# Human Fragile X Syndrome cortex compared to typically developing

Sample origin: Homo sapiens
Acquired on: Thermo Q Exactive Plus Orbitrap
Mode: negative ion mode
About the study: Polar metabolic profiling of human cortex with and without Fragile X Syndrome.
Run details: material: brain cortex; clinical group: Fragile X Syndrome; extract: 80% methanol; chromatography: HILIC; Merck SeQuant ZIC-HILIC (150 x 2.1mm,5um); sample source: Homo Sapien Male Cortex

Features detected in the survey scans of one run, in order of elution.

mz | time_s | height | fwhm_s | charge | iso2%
358.544 | 590 | 7.3e4 | 21 | - | -
474.813 | 590 | 6.5e4 | 23 | 1 | -
398.886 | 590 | 4.3e4 | 18 | - | -
374.957 | 590 | 3.8e4 | 22 | - | -
167.001 | 590 | 3.3e4 | 22 | - | -
576.761 | 590 | 2.9e4 | 23 | - | -
243.042 | 590 | 4.5e4 | 20 | - | -
412.870 | 591 | 1.8e5 | 25 | 1 | -
133.017 | 591 | 1.2e5 | 20 | - | -
237.980 | 591 | 7.1e4 | 13 | - | -
276.980 | 591 | 5.3e4 | 22 | - | -
127.075 | 591 | 4.6e4 | 36 | - | -
235.076 | 591 | 4.2e4 | 14 | - | -
133.029 | 591 | 3.8e4 | 7 | - | -
78.935 | 591 | 3.5e4 | 16 | - | -
262.032 | 591 | 3.1e4 | 23 | - | -
232.990 | 592 | 3.9e4 | 22 | - | -
72.992 | 593 | 1.1e5 | 14 | - | -
260.125 | 593 | 6.1e4 | 23 | - | -
410.956 | 593 | 4.8e4 | 22 | - | -
153.091 | 593 | 4.4e4 | 56 | - | -
395.130 | 593 | 3.8e4 | 26 | - | -
148.043 | 593 | 3.1e4 | 7 | - | -
294.928 | 593 | 3.1e4 | 5 | - | -
278.975 | 593 | 2.9e4 | 9 | - | -
238.977 | 594 | 2.9e5 | 14 | - | -
168.990 | 594 | 2.3e5 | 30 | - | -
275.022 | 594 | 1.7e5 | 12 | 1 | -
189.003 | 594 | 1.3e5 | 20 | - | -
409.146 | 594 | 9.1e4 | 27 | - | -
96.976 | 594 | 8.9e4 | 14 | - | -
78.960 | 594 | 7.0e4 | 10 | - | -
330.880 | 594 | 5.9e4 | 23 | - | -
274.025 | 594 | 3.7e4 | 13 | - | -
259.012 | 594 | 3.6e4 | 20 | - | -
351.038 | 594 | 3.5e4 | 15 | - | -
552.803 | 594 | 3.3e4 | 22 | - | -
309.174 | 594 | 3.3e4 | 20 | - | -
100.984 | 594 | 3.0e4 | 6 | - | -
423.162 | 595 | 1.0e5 | 26 | 1 | -
